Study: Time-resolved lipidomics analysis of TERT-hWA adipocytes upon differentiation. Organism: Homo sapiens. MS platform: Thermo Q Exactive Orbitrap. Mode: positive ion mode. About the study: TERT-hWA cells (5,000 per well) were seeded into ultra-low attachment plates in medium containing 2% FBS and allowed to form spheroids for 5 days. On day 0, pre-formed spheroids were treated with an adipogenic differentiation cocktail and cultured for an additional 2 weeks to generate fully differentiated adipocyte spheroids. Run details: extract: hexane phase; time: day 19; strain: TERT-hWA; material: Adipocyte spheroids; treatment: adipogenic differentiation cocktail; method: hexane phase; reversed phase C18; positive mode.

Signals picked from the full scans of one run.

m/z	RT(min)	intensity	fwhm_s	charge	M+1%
876.8118	32.67	6.5e4	8	-	-
1152.7716	32.67	5.1e4	11	-	-
990.7892	32.72	9.8e4	13	-	-
841.8153	32.72	8.0e4	13	-	-
269.1978	32.72	6.5e4	13	-	-
1126.7647	32.72	6.1e4	11	-	-
315.0845	32.72	5.2e4	16	-	-
271.0332	32.76	2.2e5	27	1	10
283.2134	32.76	6.4e4	13	-	-
460.2401	32.76	2.4e4	13	-	-
258.1106	32.76	2.1e4	13	-	-
314.0980	32.81	4.4e4	13	-	-
285.0489	32.81	3.5e4	30	-	-
359.0078	32.81	2.9e4	27	-	-
355.0122	32.85	7.7e4	27	-	-
578.8459	32.85	6.7e4	16	-	-
646.8332	32.85	5.1e4	16	-	-
357.0090	32.85	4.4e4	21	-	-
714.8211	32.85	4.0e4	16	-	-
850.7966	32.85	3.5e4	13	-	-
782.8087	32.85	3.4e4	13	-	-
512.8538	32.85	2.9e4	13	-	-
918.7843	32.85	2.8e4	11	-	-
580.8409	32.85	2.7e4	11	-	-
613.8852	32.85	2.1e4	13	-	-
681.8728	32.85	1.7e4	11	-	-
306.8953	32.90	9.7e4	21	-	-
442.8708	32.90	9.4e4	19	-	-
374.8829	32.90	7.6e4	19	-	-
510.8584	32.90	7.1e4	19	-	-
308.8909	32.90	3.9e4	16	-	-
444.8660	32.90	3.6e4	16	-	-
376.8783	32.90	3.2e4	16	-	-
477.9096	32.90	2.4e4	19	-	-
648.8288	32.90	2.0e4	11	-	-
900.8112	32.90	1.5e4	13	-	-
546.8938	32.90	1.4e4	16	-	-
266.1016	32.90	1.4e4	16	-	-
575.8491	32.90	1.2e4	11	-	-
466.8794	32.90	1.2e4	22	-	-
458.8452	32.90	1.2e4	11	-	-
452.8455	32.94	2.8e4	27	-	-
277.1765	32.94	2.8e4	30	-	-
355.2873	32.94	2.7e4	55	-	-
754.8138	32.94	2.6e4	13	-	-
576.8463	32.94	2.5e4	22	-	-
644.8337	32.94	2.0e4	16	-	-
341.9341	32.94	1.8e4	22	-	-
410.9173	32.94	1.7e4	22	-	-
890.7872	32.94	1.6e4	13	-	-
562.8193	32.94	1.6e4	19	-	-
439.8737	32.94	1.6e4	19	-	-
780.8091	32.94	1.5e4	11	-	-
712.8213	32.94	1.5e4	16	-	-
720.7777	32.94	1.4e4	11	-	-
507.8615	32.94	1.4e4	13	-	-
698.7927	32.94	1.4e4	13	-	-
342.9298	32.94	1.3e4	22	-	-
628.8602	32.99	4.2e4	24	-	-
316.8701	32.99	3.2e4	35	-	-
508.8588	32.99	2.7e4	27	-	-
448.8275	32.99	2.7e4	24	-	-
618.8398	32.99	2.7e4	22	-	-
520.8334	32.99	2.6e4	24	-	-
696.8476	32.99	2.6e4	22	-	-
686.8269	32.99	2.5e4	19	-	-
426.8434	32.99	2.5e4	24	-	-
764.8345	32.99	2.3e4	16	-	-
494.8318	32.99	2.2e4	22	-	-
303.8979	32.99	2.1e4	22	-	-
516.8153	32.99	2.0e4	22	-	-
584.8029	32.99	2.0e4	19	-	-
273.9461	32.99	1.8e4	30	-	-
312.8521	32.99	1.7e4	52	-	-
714.7799	32.99	1.5e4	13	-	-
652.7902	32.99	1.3e4	11	-	-
850.7514	32.99	1.1e4	11	-	-
437.8756	32.99	1.0e4	13	-	-
454.9139	32.99	9.7e3	16	-	-
492.8857	33.03	7.5e4	30	-	-
560.8731	33.03	5.5e4	24	-	-
510.8164	33.03	4.4e4	22	-	-
482.8655	33.03	4.3e4	24	-	-
550.8527	33.03	3.4e4	24	-	-
358.8550	33.03	3.2e4	27	-	-
384.8576	33.03	3.1e4	30	-	-
578.8050	33.03	3.0e4	19	-	-
702.8055	33.03	2.8e4	19	-	-
380.8396	33.03	2.4e4	30	-	-
646.7933	33.03	2.0e4	16	-	-
274.9427	33.03	1.9e4	33	-	-
371.8857	33.03	1.5e4	19	-	-
398.8917	33.03	1.3e4	22	-	-
838.7805	33.03	1.2e4	11	-	-
326.9686	33.03	1.1e4	24	-	-
906.7653	33.03	1.1e4	11	-	-
500.7885	33.03	1.1e4	14	-	-
386.9260	33.03	9.0e3	19	-	-
442.8283	33.08	5.6e4	24	-	-
414.8781	33.08	4.8e4	24	1	15
770.7936	33.08	1.6e4	16	-	-
606.8672	33.08	1.5e4	27	-	-
488.8207	33.08	1.4e4	19	-	-
624.7961	33.08	1.4e4	19	-	-
516.7729	33.08	1.4e4	25	-	-
458.8024	33.08	1.2e4	14	-	-
674.8548	33.08	1.1e4	11	-	-
360.8516	33.08	1.1e4	16	-	-
390.8143	33.08	1.1e4	16	-	-
330.9038	33.08	1.1e4	27	-	-
692.7831	33.08	1.0e4	14	-	-
302.8919	33.08	9.6e3	16	-	-
718.7790	33.08	9.3e3	14	-	-
557.3502	33.08	8.9e3	44	-	-
374.8403	33.12	6.9e4	30	-	-
346.8896	33.12	6.0e4	35	1	19
566.8308	33.12	3.8e4	27	-	-
634.8188	33.12	3.1e4	25	-	-
538.8792	33.12	2.2e4	30	-	-
582.8037	33.12	1.6e4	22	-	-
322.8266	33.12	1.6e4	41	-	-
640.7762	33.12	1.4e4	22	-	-
448.7850	33.12	1.3e4	25	-	-
708.7628	33.12	1.3e4	16	-	-
432.7999	33.12	1.2e4	22	-	-
680.8105	33.12	1.1e4	16	-	-
304.0253	33.12	1.0e4	52	-	-
262.9164	33.12	9.7e3	30	-	-
404.8489	33.12	8.8e3	19	-	-
454.7846	33.12	8.6e3	22	-	-
268.1999	33.12	8.0e3	58	-	-
278.9017	33.17	6.7e4	47	1	13
470.8924	33.17	2.6e4	36	-	-
420.8341	33.17	2.2e4	25	-	-
436.8547	33.17	1.2e4	71	-	-
696.7883	33.17	1.2e4	27	-	-
528.8570	33.17	1.0e4	16	-	-
318.9384	33.17	9.2e3	22	-	-
308.8484	33.17	9.1e3	30	-	-
690.8313	33.17	8.3e3	16	-	-
764.7759	33.17	7.3e3	19	-	-
402.9036	33.21	3.7e4	71	1	30
352.8463	33.21	3.4e4	39	-	-
504.8425	33.21	8.5e3	25	-	-
404.8078	33.21	8.0e3	19	-	-
270.9718	33.26	3.1e4	60	-	-
330.8637	33.26	3.1e4	58	-	-
520.7729	33.26	1.1e4	30	-	-
366.8086	33.26	8.8e3	22	-	-
394.9738	33.26	8.2e3	33	-	-
578.7446	33.30	1.4e4	47	-	-
482.8036	33.30	1.2e4	41	-	-
472.7958	33.30	1.2e4	27	-	-
420.9013	33.30	1.0e4	30	-	-
386.7962	33.30	1.0e4	39	-	-
546.7550	33.30	9.1e3	25	-	-
532.8624	33.30	7.3e3	19	-	-
334.9158	33.35	3.1e4	74	-	-
476.8486	33.35	2.5e4	47	-	-
408.8608	33.35	1.6e4	38	-	-
280.8990	33.35	1.0e4	36	-	-
535.3369	33.35	9.3e3	101	-	-
384.8327	33.35	9.1e3	68	-	-
702.7444	33.35	8.3e3	19	-	-
298.2471	33.35	7.1e3	22	-	-
468.9171	33.35	6.9e3	14	-	-
634.7584	33.40	1.3e4	76	-	-
341.9053	33.40	9.6e3	47	-	-
298.2021	33.40	9.6e3	87	-	-
404.2656	33.40	7.4e3	52	-	-
267.2692	33.40	7.1e3	27	-	-
307.9549	33.44	1.6e4	68	-	-
510.7567	33.44	1.6e4	93	-	-
300.0250	33.44	1.3e4	66	-	-
606.8059	33.44	9.1e3	58	-	-
322.9342	33.44	7.3e3	25	-	-
326.9865	33.49	1.6e4	76	-	-
400.9304	33.49	1.3e4	55	-	-
258.9302	33.49	1.2e4	71	-	-
414.8177	33.49	1.0e4	22	-	-
313.9114	33.49	8.6e3	28	-	-
351.9870	33.49	7.7e3	36	-	-
525.8661	33.49	7.6e3	14	-	-
396.2608	33.49	7.5e3	14	-	-
284.9389	33.49	6.8e3	28	-	-
341.9787	33.53	8.9e3	33	-	-
406.8992	33.53	7.8e3	36	-	-
276.1449	33.58	8.3e3	19	-	-
296.0466	33.58	7.5e3	33	-	-
381.8997	33.62	1.4e4	66	-	-
403.8329	33.62	1.4e4	74	-	-
480.8519	33.67	1.3e4	76	-	-
582.7428	33.67	1.0e4	85	-	-
366.2499	33.67	9.0e3	36	-	-
566.7710	33.72	1.6e4	104	-	-
376.8212	33.72	1.3e4	79	-	-
368.8662	33.72	1.1e4	66	-	-
283.8675	33.72	9.4e3	39	-	-
268.1919	33.72	8.0e3	44	-	-
348.8369	33.72	8.0e3	38	-	-
554.7963	33.76	1.1e4	71	-	-
354.9371	33.76	1.0e4	101	-	-
341.8622	33.76	9.7e3	55	-	-
464.8755	33.76	9.6e3	41	-	-
371.8656	33.76	9.0e3	46	-	-
436.7588	33.76	8.1e3	65	-	-
624.7317	33.76	7.9e3	16	-	-
463.8910	33.81	1.1e4	71	-	-
298.0641	33.81	9.8e3	57	-	-
484.8952	33.81	8.9e3	71	-	-
316.9291	33.85	1.3e4	82	-	-
257.9333	33.85	8.8e3	49	-	-
328.2342	33.85	7.7e3	19	-	-
274.2384	33.85	7.5e3	27	-	-
562.7577	33.85	7.3e3	14	-	-
370.9158	33.90	1.2e4	85	-	-
432.2392	33.90	9.5e3	71	-	-
353.0003	33.90	9.1e3	38	-	-
394.8317	33.90	8.3e3	49	-	-
365.8859	33.90	8.1e3	30	-	-
337.8908	33.94	1.1e4	63	-	-
311.9739	33.94	8.5e3	41	-	-
376.9862	33.94	8.3e3	19	-	-
254.1760	33.94	8.1e3	66	-	-
342.2285	33.94	7.7e3	36	-	-
436.8787	33.99	1.5e4	52	-	-
492.8635	33.99	8.1e3	22	-	-
447.2843	33.99	7.7e3	44	-	-
413.2670	33.99	7.4e3	25	-	-
343.2959	34.04	1.0e4	47	-	-
508.8582	34.04	1.0e4	14	-	-
370.8189	34.04	8.5e3	74	-	-
384.2967	34.04	8.4e3	66	-	-
406.2455	34.04	7.0e3	49	-	-
286.1657	34.08	9.7e3	77	-	-
392.2659	34.08	8.9e3	46	-	-
282.2435	34.08	7.1e3	30	-	-
348.9333	34.13	1.3e4	82	-	-
622.7838	34.13	1.3e4	87	-	-
414.7760	34.13	7.4e3	16	-	-
320.9741	34.13	7.1e3	22	-	-
376.2342	34.17	9.6e3	76	-	-
315.2732	34.17	9.2e3	74	-	-
305.9939	34.17	8.9e3	87	-	-
690.7708	34.17	8.1e3	57	-	-
313.2743	34.17	7.6e3	33	-	-
348.9205	34.22	1.1e4	66	-	-
491.8123	34.22	9.5e3	87	-	-
313.8708	34.22	8.7e3	63	-	-
538.1643	34.22	8.0e3	25	-	-
274.2382	34.22	7.8e3	14	-	-
414.8066	34.26	7.4e3	19	-	-
556.7416	34.26	7.1e3	27	-	-
546.7525	34.26	6.8e3	22	-	-
296.1864	34.31	7.6e3	41	-	-
584.7000	34.35	1.0e4	79	-	-
500.7264	34.35	9.5e3	27	-	-
276.2330	34.40	9.2e3	79	-	-
543.8438	34.40	8.4e3	57	-	-
400.1683	34.40	7.3e3	27	-	-
433.8206	34.44	1.0e4	93	-	-
389.1677	34.44	9.1e3	27	-	-
391.9197	34.44	8.4e3	22	-	-
268.1551	34.49	9.1e3	35	-	-
258.9081	34.49	8.3e3	22	-	-
331.9744	34.53	9.2e3	74	-	-
346.2595	34.53	8.6e3	76	-	-
521.3283	34.58	1.1e4	85	-	-
265.1442	34.58	8.0e3	57	-	-
326.9683	34.62	8.1e3	22	-	-
366.8074	34.62	8.0e3	14	-	-
302.2697	34.62	7.5e3	19	-	-
270.1708	34.67	9.8e3	115	-	-
